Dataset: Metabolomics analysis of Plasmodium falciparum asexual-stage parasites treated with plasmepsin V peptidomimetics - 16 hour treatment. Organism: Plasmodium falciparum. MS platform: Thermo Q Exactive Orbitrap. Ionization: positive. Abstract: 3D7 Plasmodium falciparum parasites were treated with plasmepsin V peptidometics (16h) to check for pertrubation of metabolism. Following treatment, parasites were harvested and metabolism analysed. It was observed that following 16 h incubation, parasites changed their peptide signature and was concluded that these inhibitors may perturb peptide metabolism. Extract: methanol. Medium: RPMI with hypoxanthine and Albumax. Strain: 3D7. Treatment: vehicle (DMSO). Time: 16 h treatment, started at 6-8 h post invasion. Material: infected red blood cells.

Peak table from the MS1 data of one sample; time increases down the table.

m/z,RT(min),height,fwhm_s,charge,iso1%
151.096,7.00,1.7e5,11,-,-
128.937,7.00,4.9e4,10,-,-
612.834,7.00,4.4e4,17,-,-
258.097,7.00,3.7e4,4,-,-
168.123,7.02,6.8e4,13,-,-
842.800,7.05,1.4e5,157,-,-
873.801,7.05,9.0e4,110,-,-
173.079,7.05,4.9e4,13,-,-
317.171,7.05,4.3e4,49,-,-
495.883,7.05,4.1e4,14,-,-
475.873,7.05,3.9e4,29,-,-
696.817,7.05,3.7e4,37,-,-
1010.766,7.07,9.2e4,68,-,-
769.810,7.07,8.6e4,63,-,-
1011.268,7.07,3.6e4,19,-,-
675.338,7.07,3.5e4,9,-,-
957.784,7.10,7.0e4,76,-,-
843.302,7.10,4.0e4,16,-,-
948.766,7.10,4.0e4,18,-,-
747.829,7.12,1.1e5,134,-,-
537.874,7.12,6.2e4,19,-,-
128.963,7.12,5.0e4,50,-,-
128.971,7.13,5.6e4,23,-,-
779.832,7.13,3.7e4,24,-,-
789.819,7.15,1.3e5,101,-,-
1114.759,7.15,8.8e4,108,-,-
895.783,7.15,7.3e4,31,-,-
801.311,7.15,3.9e4,38,-,-
218.110,7.20,5.2e4,59,-,-
241.154,7.20,4.6e4,58,-,-
329.004,7.23,5.7e4,69,-,-
623.828,7.23,3.6e4,7,-,-
874.303,7.23,3.5e4,5,2,91
705.837,7.24,1.2e5,59,-,-
780.799,7.24,4.2e4,22,-,-
365.206,7.24,3.5e4,31,-,-
400.243,7.26,1.3e5,91,-,-
199.169,7.26,4.9e4,58,-,-
239.127,7.26,3.4e4,23,-,-
279.159,7.28,1.8e5,116,1,18
